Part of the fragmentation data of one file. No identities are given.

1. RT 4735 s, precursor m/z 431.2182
mz	RA
431.2182	1000
